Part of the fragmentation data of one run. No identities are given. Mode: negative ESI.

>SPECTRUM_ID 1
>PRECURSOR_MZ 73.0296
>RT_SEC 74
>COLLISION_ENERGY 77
42.0034 1
73.0296 100

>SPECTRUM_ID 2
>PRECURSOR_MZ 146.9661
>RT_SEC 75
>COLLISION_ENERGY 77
41.0146 6
61.9884 100
105.0456 4

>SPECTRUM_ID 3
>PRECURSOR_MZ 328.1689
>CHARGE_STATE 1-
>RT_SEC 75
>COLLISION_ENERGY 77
65.9383 85
145.1431 90
146.0754 100
292.0921 98
293.6858 92

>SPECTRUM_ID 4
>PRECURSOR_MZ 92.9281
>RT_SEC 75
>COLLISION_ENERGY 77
58.9591 33
92.9284 100

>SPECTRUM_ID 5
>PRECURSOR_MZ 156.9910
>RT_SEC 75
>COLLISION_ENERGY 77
59.0139 100
64.9183 11
65.0146 24
130.0415 34

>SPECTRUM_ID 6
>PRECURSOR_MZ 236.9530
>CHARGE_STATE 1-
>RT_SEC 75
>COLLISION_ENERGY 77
64.9552 24
88.8901 20
99.9265 21
116.9288 100

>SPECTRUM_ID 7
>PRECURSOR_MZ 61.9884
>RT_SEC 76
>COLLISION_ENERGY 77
45.9935 6
61.9885 100

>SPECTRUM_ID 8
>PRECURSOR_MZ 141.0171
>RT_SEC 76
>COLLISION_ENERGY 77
59.0139 100

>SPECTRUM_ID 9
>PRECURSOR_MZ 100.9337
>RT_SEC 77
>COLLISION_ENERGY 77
83.9309 13
100.9338 100

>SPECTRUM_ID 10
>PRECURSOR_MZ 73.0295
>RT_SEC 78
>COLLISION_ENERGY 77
72.9930 1
73.0296 100

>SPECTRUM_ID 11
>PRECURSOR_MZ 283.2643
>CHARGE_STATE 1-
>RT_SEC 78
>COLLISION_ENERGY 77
261.6081 2
283.2644 100

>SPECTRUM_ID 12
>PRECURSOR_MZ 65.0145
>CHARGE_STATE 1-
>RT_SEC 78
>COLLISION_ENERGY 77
64.0068 3
65.0146 100

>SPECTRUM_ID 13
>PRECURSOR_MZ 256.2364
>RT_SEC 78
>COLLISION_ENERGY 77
76.9709 8
214.9143 9
238.9506 30
256.2364 100

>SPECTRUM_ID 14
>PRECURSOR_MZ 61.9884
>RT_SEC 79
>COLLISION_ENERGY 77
45.9935 7
61.9885 100

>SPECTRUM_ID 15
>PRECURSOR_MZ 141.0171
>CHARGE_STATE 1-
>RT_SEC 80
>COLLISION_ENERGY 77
59.0139 100

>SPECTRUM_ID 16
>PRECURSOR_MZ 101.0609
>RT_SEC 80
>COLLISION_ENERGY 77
83.9309 10
101.0609 100

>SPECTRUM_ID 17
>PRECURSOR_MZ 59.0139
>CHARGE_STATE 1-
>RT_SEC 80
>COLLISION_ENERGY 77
45.5777 19
59.0139 100

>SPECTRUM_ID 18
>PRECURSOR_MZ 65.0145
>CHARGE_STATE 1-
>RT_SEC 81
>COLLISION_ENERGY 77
64.0068 3
65.0146 100

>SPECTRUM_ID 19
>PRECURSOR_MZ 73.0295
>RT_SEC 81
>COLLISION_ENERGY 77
72.9934 1
73.0296 100

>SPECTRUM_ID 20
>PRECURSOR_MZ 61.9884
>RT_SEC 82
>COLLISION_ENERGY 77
45.9935 7
61.9884 100

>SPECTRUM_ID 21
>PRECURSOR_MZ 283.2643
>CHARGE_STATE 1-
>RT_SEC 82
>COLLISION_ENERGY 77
186.9655 2
283.2644 100

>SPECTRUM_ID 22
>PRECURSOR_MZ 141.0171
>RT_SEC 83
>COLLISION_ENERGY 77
59.0139 100

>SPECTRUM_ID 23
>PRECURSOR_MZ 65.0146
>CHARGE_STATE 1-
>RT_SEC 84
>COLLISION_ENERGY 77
64.0068 3
65.0146 100

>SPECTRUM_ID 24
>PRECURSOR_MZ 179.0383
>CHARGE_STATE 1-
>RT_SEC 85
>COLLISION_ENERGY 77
74.7340 54
76.9702 100
77.4995 58

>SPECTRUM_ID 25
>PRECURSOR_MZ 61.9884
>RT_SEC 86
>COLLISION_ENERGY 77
45.9935 7
61.9885 100

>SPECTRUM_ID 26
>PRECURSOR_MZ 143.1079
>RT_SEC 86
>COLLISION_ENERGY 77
40.0102 1
143.1080 100

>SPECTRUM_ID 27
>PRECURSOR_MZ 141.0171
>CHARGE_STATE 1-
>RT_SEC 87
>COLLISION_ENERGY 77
59.0139 100

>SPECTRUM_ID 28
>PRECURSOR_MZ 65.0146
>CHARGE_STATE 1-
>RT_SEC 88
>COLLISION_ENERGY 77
64.0068 3
65.0146 100

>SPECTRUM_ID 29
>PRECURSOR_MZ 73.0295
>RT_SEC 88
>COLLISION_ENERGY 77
44.9984 1
73.0296 100

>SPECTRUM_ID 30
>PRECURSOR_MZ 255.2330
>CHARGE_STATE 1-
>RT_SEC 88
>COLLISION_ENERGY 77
154.9477 3
255.2331 100

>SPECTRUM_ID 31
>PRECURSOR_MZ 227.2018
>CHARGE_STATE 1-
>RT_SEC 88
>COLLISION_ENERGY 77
185.0840 8
227.2019 100

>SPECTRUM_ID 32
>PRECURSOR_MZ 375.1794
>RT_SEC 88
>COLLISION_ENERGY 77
71.0139 7
192.1163 5
214.9137 5
220.1473 34
221.1547 100
236.0753 4
236.1056 92
274.8815 19
293.1773 7
314.8745 10

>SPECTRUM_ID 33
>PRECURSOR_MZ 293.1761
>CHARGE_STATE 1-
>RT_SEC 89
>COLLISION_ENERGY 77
71.0140 5
192.1157 6
220.1471 50
221.1549 100
236.1056 69
274.8814 7

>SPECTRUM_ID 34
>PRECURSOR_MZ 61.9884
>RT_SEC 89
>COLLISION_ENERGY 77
45.9935 7
61.9885 100

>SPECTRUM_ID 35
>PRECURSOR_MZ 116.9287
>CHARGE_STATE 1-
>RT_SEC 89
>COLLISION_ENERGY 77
73.0296 1
90.0100 5
99.9259 36
116.9287 100

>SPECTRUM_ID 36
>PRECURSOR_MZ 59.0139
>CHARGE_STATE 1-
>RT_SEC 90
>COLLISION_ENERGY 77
59.0140 100

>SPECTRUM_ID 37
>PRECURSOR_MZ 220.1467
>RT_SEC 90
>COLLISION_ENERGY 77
148.0533 3
205.1235 25
220.1471 100

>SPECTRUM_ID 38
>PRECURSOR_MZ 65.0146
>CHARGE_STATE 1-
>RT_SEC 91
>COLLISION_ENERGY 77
64.0069 2
65.0146 100

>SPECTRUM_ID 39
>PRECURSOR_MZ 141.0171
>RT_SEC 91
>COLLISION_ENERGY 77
59.0139 100
114.0101 4

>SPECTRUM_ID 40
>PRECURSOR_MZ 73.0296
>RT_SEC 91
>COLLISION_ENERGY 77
66.0182 1
73.0296 100

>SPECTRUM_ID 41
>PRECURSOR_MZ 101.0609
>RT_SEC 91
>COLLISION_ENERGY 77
849.5838 100
1007.2784 97

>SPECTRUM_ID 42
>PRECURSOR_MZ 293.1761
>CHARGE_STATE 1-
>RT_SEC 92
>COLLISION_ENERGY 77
71.0140 6
192.1162 6
220.1471 52
221.1549 100
236.1056 68
274.8814 14
293.1782 4

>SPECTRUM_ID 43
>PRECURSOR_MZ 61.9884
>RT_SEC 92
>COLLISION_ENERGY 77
45.9935 6
61.9885 100

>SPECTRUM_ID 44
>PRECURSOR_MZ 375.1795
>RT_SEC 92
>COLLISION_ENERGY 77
67.9702 7
71.0141 11
156.9095 6
213.7819 6
214.9160 8
220.1472 40
221.1548 100
236.1051 95
274.8815 23
314.8744 26

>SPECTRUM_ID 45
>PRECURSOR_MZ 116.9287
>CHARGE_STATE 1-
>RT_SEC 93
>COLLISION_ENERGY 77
73.0295 2
90.0102 5
99.9259 36
116.9286 100

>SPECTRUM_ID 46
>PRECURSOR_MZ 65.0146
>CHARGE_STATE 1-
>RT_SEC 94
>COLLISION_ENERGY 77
64.0068 2
65.0146 100

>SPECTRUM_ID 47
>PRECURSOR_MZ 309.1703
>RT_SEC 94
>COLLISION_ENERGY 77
79.9574 62
95.9524 18
96.9603 100
99.0092 35
152.0841 13
179.1082 24
180.0803 15
208.1140 12
209.1547 19
227.2015 12

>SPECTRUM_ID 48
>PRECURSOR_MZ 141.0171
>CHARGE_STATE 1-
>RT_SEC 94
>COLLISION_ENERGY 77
59.0139 100

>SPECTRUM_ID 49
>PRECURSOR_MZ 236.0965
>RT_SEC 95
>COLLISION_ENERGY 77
79.9574 100
126.1297 9
172.1353 11
177.0931 48
192.1157 64
215.0823 5
217.0874 5
217.9123 5
218.0969 20
231.2386 4

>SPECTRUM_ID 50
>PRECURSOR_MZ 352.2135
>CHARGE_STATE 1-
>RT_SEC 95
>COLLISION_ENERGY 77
59.0139 58
88.5853 32
98.2854 33
134.2310 32
182.4382 34
221.1554 92
235.1215 100

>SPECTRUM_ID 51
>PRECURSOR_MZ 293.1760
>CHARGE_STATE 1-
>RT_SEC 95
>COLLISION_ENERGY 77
71.0139 6
96.9601 3
192.1158 7
193.1606 3
220.1471 53
221.1548 100
236.1056 65
274.8810 19
293.1789 5

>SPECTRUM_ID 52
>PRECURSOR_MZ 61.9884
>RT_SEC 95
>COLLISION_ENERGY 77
45.9935 7
61.9885 100

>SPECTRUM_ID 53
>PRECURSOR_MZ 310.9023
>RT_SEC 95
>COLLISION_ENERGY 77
79.9575 100
119.0505 32
183.0124 82
184.0205 12
196.9041 6
214.9149 16
223.2068 26
239.0763 4
274.8812 57
292.8922 7

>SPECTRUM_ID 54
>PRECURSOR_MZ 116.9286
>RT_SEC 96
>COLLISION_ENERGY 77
73.0295 1
90.0100 8
99.9259 40
116.9284 100

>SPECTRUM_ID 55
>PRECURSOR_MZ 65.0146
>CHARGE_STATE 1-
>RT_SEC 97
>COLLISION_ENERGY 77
64.0068 5
65.0146 100

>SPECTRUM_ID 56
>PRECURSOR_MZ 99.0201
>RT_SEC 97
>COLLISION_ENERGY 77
41.9986 100
99.0204 71

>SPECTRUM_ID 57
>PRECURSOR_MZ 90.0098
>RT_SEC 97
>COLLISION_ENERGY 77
60.6015 2
90.0099 100

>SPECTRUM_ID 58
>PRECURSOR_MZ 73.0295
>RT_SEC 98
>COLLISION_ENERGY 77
71.9677 1
72.9931 1
73.0296 100
73.0952 1

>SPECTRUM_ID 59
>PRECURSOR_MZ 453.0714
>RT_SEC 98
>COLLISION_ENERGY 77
85.0296 100
122.0346 11
374.0603 10
379.8340 10

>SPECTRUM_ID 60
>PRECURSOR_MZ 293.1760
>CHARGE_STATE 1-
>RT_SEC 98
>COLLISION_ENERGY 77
71.0139 7
192.1161 6
193.1601 4
220.1471 46
221.1548 100
236.1057 67
293.1774 5

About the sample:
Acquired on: Thermo Orbitrap Exploris 240
Run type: blank
Run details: material: Bacterial cells
Study: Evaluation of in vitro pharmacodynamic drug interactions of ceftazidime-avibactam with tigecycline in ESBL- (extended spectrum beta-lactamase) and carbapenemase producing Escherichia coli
